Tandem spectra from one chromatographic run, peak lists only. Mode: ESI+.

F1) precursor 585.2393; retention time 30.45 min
211.134 (22) / 298.285 (4) / 339.975 (15) / 529.341 (9) / 566.510 (9) / 568.099 (100)

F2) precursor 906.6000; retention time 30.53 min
184.030 (5) / 282.977 (11) / 286.916 (9) / 371.253 (6) / 498.282 (15) / 578.459 (7) / 583.587 (8) / 605.698 (15) / 607.658 (14) / 608.463 (9) / 609.456 (7) / 622.515 (7) / 645.552 (9) / 646.588 (65) / 648.627 (5) / 665.635 (8) / 676.503 (7) / 685.810 (6) / 707.589 (13) / 714.572 (5) / 734.544 (10) / 736.266 (5) / 738.512 (8) / 772.803 (7) / 777.641 (5) / 819.556 (12) / 821.542 (11) / 844.725 (6) / 847.584 (8) / 860.660 (6) / 870.621 (6) / 872.187 (13) / 875.904 (6) / 877.702 (16) / 888.658 (100) / 889.614 (23)

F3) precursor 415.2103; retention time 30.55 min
91.054 (3) / 119.061 (100) / 126.992 (7) / 133.010 (5) / 171.079 (11) / 247.073 (3) / 270.246 (17) / 271.241 (4) / 277.063 (7) / 279.083 (3) / 295.079 (25) / 397.275 (6)

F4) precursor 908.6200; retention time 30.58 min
184.066 (4) / 283.032 (19) / 284.033 (9) / 301.305 (3) / 563.580 (7) / 575.577 (3) / 578.701 (3) / 612.774 (3) / 626.637 (14) / 628.634 (6) / 647.616 (13) / 648.536 (100) / 649.553 (8) / 650.651 (18) / 651.640 (4) / 686.434 (3) / 704.343 (4) / 712.543 (3) / 767.705 (4) / 787.642 (3) / 821.575 (7) / 848.578 (7) / 849.679 (4) / 864.599 (4) / 865.421 (3) / 872.917 (5) / 879.716 (8) / 890.607 (53) / 891.648 (11) / 895.727 (6)

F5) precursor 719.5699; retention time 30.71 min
184.022 (100) / 185.071 (6) / 362.280 (4) / 363.300 (3) / 380.195 (6) / 381.297 (4) / 463.398 (6) / 465.340 (70) / 578.624 (7) / 593.415 (7) / 621.604 (4) / 701.577 (98) / 702.457 (6)

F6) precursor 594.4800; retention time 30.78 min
184.080 (22) / 237.221 (3) / 256.286 (8) / 270.294 (3) / 298.305 (11) / 299.350 (6) / 312.259 (20) / 339.987 (10) / 453.455 (15) / 506.455 (4) / 509.382 (38) / 516.509 (6) / 517.445 (4) / 520.748 (3) / 534.425 (11) / 535.407 (5) / 537.349 (7) / 538.314 (35) / 539.234 (5) / 547.440 (27) / 548.457 (3) / 558.520 (4) / 559.355 (4) / 575.525 (7) / 576.452 (100) / 577.472 (72) / 578.612 (4) / 585.681 (24)

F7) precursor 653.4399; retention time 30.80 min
145.003 (5) / 156.994 (4) / 159.115 (3) / 169.023 (6) / 170.991 (5) / 185.036 (5) / 199.037 (8) / 201.086 (5) / 213.155 (4) / 229.142 (6) / 239.209 (4) / 251.063 (9) / 259.033 (9) / 267.188 (6) / 277.078 (6) / 279.129 (4) / 295.216 (4) / 313.168 (4) / 341.258 (27) / 342.248 (6) / 365.216 (7) / 367.270 (11) / 369.223 (15) / 383.326 (6) / 515.331 (31) / 517.316 (27) / 533.315 (80) / 541.337 (4) / 569.375 (7) / 596.429 (4) / 597.314 (40) / 598.357 (5) / 625.381 (11) / 634.828 (14) / 635.442 (100) / 636.385 (6)

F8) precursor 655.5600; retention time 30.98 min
143.035 (6) / 144.962 (10) / 147.114 (6) / 157.036 (6) / 159.077 (7) / 161.095 (6) / 171.081 (7) / 185.037 (11) / 187.049 (8) / 199.098 (6) / 201.058 (11) / 203.100 (16) / 213.071 (6) / 215.057 (11) / 227.123 (7) / 229.108 (6) / 241.178 (7) / 267.204 (12) / 297.253 (17) / 315.206 (9) / 341.238 (48) / 342.279 (8) / 353.327 (6) / 369.281 (46) / 370.302 (7) / 371.242 (58) / 372.264 (8) / 387.303 (7) / 534.464 (6) / 535.345 (13) / 581.544 (13) / 599.302 (39) / 600.367 (10) / 637.375 (100) / 638.344 (36) / 655.556 (62)

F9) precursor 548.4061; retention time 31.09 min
219.113 (15) / 270.249 (61) / 305.151 (8) / 376.372 (5) / 394.402 (33) / 492.390 (6) / 530.417 (100) / 531.432 (3)

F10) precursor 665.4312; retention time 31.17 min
443.233 (5) / 499.381 (3) / 553.304 (4) / 591.366 (11) / 609.334 (49) / 647.417 (100)

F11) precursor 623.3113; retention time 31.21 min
249.190 (3) / 267.240 (61) / 322.001 (29) / 511.271 (8) / 567.338 (76) / 606.226 (100)

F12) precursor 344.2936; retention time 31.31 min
97.134 (5) / 147.113 (9) / 161.161 (8) / 185.220 (6) / 186.136 (6) / 194.213 (5) / 201.128 (10) / 204.238 (7) / 230.046 (7) / 233.145 (10) / 241.267 (11) / 259.260 (5) / 270.293 (16) / 284.247 (6) / 288.194 (90) / 289.048 (11) / 296.348 (7) / 298.210 (50) / 300.145 (8) / 302.349 (10) / 308.195 (11) / 312.169 (9) / 326.186 (100) / 327.177 (78) / 328.023 (14) / 329.235 (28) / 330.388 (5) / 336.068 (5)

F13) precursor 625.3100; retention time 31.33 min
267.219 (26) / 268.228 (12) / 269.195 (14) / 321.977 (4) / 323.003 (5) / 324.012 (11) / 339.273 (48) / 341.273 (20) / 568.370 (6) / 569.386 (21) / 608.135 (100)

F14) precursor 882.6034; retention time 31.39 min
184.065 (6) / 283.018 (23) / 287.050 (8) / 558.548 (7) / 578.176 (6) / 598.469 (6) / 600.500 (12) / 601.579 (5) / 621.522 (9) / 622.595 (100) / 623.632 (22) / 626.841 (6) / 627.625 (6) / 628.453 (5) / 640.552 (4) / 683.757 (9) / 684.574 (4) / 697.656 (12) / 741.704 (5) / 779.499 (9) / 794.852 (6) / 795.563 (28) / 796.555 (5) / 822.749 (5) / 823.628 (9) / 826.572 (8) / 836.722 (10) / 838.459 (6) / 846.733 (14) / 847.753 (5) / 854.638 (6) / 858.922 (7) / 864.644 (77) / 865.567 (18) / 868.675 (13) / 877.296 (5)

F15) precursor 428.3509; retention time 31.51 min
243.041 (17) / 270.266 (4) / 288.244 (20) / 299.043 (100) / 309.339 (5) / 311.340 (5) / 316.343 (3) / 318.885 (5) / 340.985 (13) / 353.374 (8) / 355.217 (91) / 372.046 (4) / 410.416 (20) / 411.296 (20)

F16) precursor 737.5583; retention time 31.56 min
183.993 (100) / 185.005 (16) / 245.207 (4) / 263.192 (28) / 265.198 (3) / 319.256 (3) / 399.210 (4) / 455.277 (3) / 475.308 (13) / 496.348 (3) / 497.389 (4) / 509.471 (4) / 552.580 (14) / 596.564 (17) / 601.489 (8) / 639.555 (10) / 677.502 (4) / 679.483 (3) / 681.423 (12) / 701.520 (4) / 702.591 (8) / 719.512 (38) / 720.463 (18) / 728.679 (3)

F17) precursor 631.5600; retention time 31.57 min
265.211 (9) / 267.194 (7) / 273.211 (10) / 291.224 (9) / 293.239 (11) / 341.285 (100) / 342.279 (15) / 343.302 (8) / 345.257 (5) / 346.270 (7) / 347.263 (15) / 349.280 (5) / 557.535 (9) / 575.453 (5) / 613.533 (10)

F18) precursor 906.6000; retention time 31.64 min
184.022 (7) / 283.063 (22) / 287.027 (6) / 311.296 (7) / 343.406 (7) / 522.086 (7) / 605.627 (30) / 606.679 (6) / 607.710 (10) / 615.315 (6) / 624.533 (10) / 633.575 (7) / 645.595 (20) / 646.551 (65) / 648.892 (7) / 651.694 (6) / 664.476 (8) / 684.680 (7) / 718.350 (9) / 721.483 (6) / 748.690 (16) / 763.729 (12) / 791.602 (7) / 819.505 (8) / 821.509 (8) / 826.634 (7) / 832.718 (11) / 862.672 (12) / 865.361 (6) / 870.952 (11) / 872.996 (7) / 876.770 (13) / 877.701 (9) / 888.033 (8) / 888.749 (100) / 889.595 (32)

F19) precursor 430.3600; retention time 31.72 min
98.984 (19) / 149.045 (4) / 171.138 (6) / 177.092 (5) / 208.953 (5) / 311.294 (100) / 328.272 (6) / 342.019 (7) / 359.030 (5) / 360.028 (13)

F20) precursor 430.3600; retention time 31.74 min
171.111 (3) / 177.052 (4) / 243.182 (7) / 244.090 (11) / 245.151 (11) / 260.224 (3) / 271.294 (3) / 299.330 (20) / 300.224 (68) / 301.157 (58) / 311.292 (97) / 318.927 (8) / 320.885 (15) / 328.259 (12) / 341.011 (10) / 342.044 (36) / 343.020 (12) / 356.406 (67) / 357.229 (100) / 366.348 (3) / 374.397 (9) / 412.449 (41) / 413.248 (43)

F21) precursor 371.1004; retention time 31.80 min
91.057 (17) / 149.044 (5) / 233.153 (6) / 266.999 (5) / 268.978 (9) / 281.051 (4) / 285.009 (100) / 299.061 (7) / 314.187 (9) / 315.192 (5) / 355.069 (21) / 355.217 (10)

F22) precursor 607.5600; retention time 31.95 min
247.211 (4) / 248.206 (5) / 265.223 (20) / 266.225 (22) / 267.231 (14) / 268.223 (9) / 321.261 (4) / 322.261 (5) / 495.281 (9) / 532.535 (4) / 533.530 (5) / 551.337 (100) / 589.377 (7)

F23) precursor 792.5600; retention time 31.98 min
605.602 (14) / 606.613 (18) / 607.582 (100) / 608.265 (4)

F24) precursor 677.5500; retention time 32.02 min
184.073 (100) / 185.077 (29) / 186.078 (13)

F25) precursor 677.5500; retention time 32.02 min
184.033 (100) / 185.005 (37) / 186.020 (14) / 621.351 (6) / 659.594 (21) / 660.603 (4)

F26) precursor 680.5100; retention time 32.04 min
184.073 (100) / 185.077 (28) / 186.077 (13)

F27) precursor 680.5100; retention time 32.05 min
184.012 (100) / 185.007 (29) / 186.000 (11) / 624.401 (6)

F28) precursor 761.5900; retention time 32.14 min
183.997 (100) / 184.984 (16) / 506.417 (37) / 507.424 (30) / 576.514 (5) / 607.580 (14) / 743.563 (6) / 761.594 (28)

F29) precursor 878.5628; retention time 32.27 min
183.993 (90) / 536.539 (24) / 550.476 (4) / 554.609 (4) / 568.419 (3) / 577.599 (7) / 578.613 (9) / 579.617 (15) / 604.671 (5) / 605.643 (9) / 693.517 (4) / 860.649 (100) / 861.744 (7)

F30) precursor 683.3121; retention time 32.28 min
124.997 (5) / 136.901 (7) / 170.196 (6) / 184.073 (100) / 185.077 (42) / 186.078 (50) / 187.014 (6) / 187.081 (23) / 188.084 (9) / 236.275 (7) / 264.268 (30) / 265.271 (28) / 276.754 (7) / 320.657 (7) / 337.735 (6) / 408.504 (7) / 450.876 (7) / 631.761 (7)

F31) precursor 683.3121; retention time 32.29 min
309.211 (15) / 502.567 (4) / 503.605 (4) / 627.396 (8) / 665.642 (18) / 666.306 (100)

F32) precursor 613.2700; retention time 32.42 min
239.160 (47) / 339.947 (16) / 596.183 (100)

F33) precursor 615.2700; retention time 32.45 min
239.181 (33) / 240.189 (9) / 241.267 (12) / 339.952 (6) / 341.117 (5) / 341.978 (11) / 559.409 (3) / 597.516 (16) / 598.242 (100)

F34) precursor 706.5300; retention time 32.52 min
184.040 (100) / 185.020 (21) / 186.042 (8) / 339.982 (15) / 349.329 (9) / 524.052 (3) / 538.175 (3) / 552.171 (4) / 566.204 (4) / 580.205 (4) / 594.253 (4) / 608.255 (4) / 622.265 (3) / 650.402 (4)

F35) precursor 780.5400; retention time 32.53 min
184.001 (100) / 184.999 (19) / 186.001 (6) / 547.367 (14) / 548.396 (8) / 639.561 (10) / 762.585 (5)

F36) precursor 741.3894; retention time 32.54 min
95.085 (9) / 98.984 (4) / 109.102 (5) / 121.101 (5) / 135.116 (5) / 155.010 (35) / 184.073 (100) / 185.077 (12) / 194.923 (3) / 195.041 (4) / 203.834 (3) / 211.036 (15) / 252.948 (4) / 265.250 (5) / 288.946 (4) / 418.408 (3) / 486.227 (4) / 486.386 (3) / 568.051 (4)

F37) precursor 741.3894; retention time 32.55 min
184.012 (13) / 265.189 (6) / 266.301 (3) / 303.330 (4) / 365.391 (4) / 367.329 (3) / 377.319 (5) / 378.392 (5) / 403.217 (5) / 421.286 (4) / 475.334 (3) / 476.318 (3) / 600.512 (11) / 604.642 (6) / 605.580 (11) / 617.486 (10) / 643.614 (3) / 682.430 (3) / 706.456 (11) / 722.618 (4) / 723.631 (32) / 724.388 (100)

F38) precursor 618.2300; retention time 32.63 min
177.099 (4) / 205.122 (4) / 213.248 (6) / 239.203 (7) / 240.255 (14) / 241.256 (6) / 242.300 (6) / 247.164 (4) / 259.315 (6) / 264.281 (9) / 265.215 (10) / 277.325 (11) / 278.179 (5) / 279.285 (10) / 280.178 (20) / 308.233 (8) / 309.268 (9) / 333.247 (6) / 335.385 (5) / 339.362 (10) / 341.301 (100) / 342.343 (25) / 343.404 (4) / 363.972 (4) / 455.551 (5) / 501.415 (6) / 525.589 (6) / 543.633 (5) / 561.402 (8) / 562.396 (40) / 573.538 (5) / 574.452 (4) / 582.528 (14) / 599.626 (45) / 600.611 (57) / 601.345 (65)

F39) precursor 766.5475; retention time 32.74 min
183.990 (100) / 364.253 (3) / 403.249 (6) / 581.606 (3) / 625.519 (46) / 668.479 (4) / 679.479 (3) / 706.522 (4) / 748.508 (15) / 749.514 (10)

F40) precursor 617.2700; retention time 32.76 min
239.186 (12) / 240.175 (16) / 241.171 (17) / 341.352 (10) / 342.093 (7) / 342.983 (5) / 598.763 (4) / 600.143 (100)

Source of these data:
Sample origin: Homo sapiens
MS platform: LTQ Orbitrap Velos
Preparation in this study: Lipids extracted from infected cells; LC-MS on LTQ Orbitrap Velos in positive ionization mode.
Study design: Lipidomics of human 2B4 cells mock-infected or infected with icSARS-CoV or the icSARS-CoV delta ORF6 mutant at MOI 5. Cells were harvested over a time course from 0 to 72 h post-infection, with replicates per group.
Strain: 2B4
Method: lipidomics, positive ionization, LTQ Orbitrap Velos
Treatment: icSARS-CoV delta ORF6 mutant infection
Material: cells
Time: 60 h post-infection
Dose: MOI 5
Title: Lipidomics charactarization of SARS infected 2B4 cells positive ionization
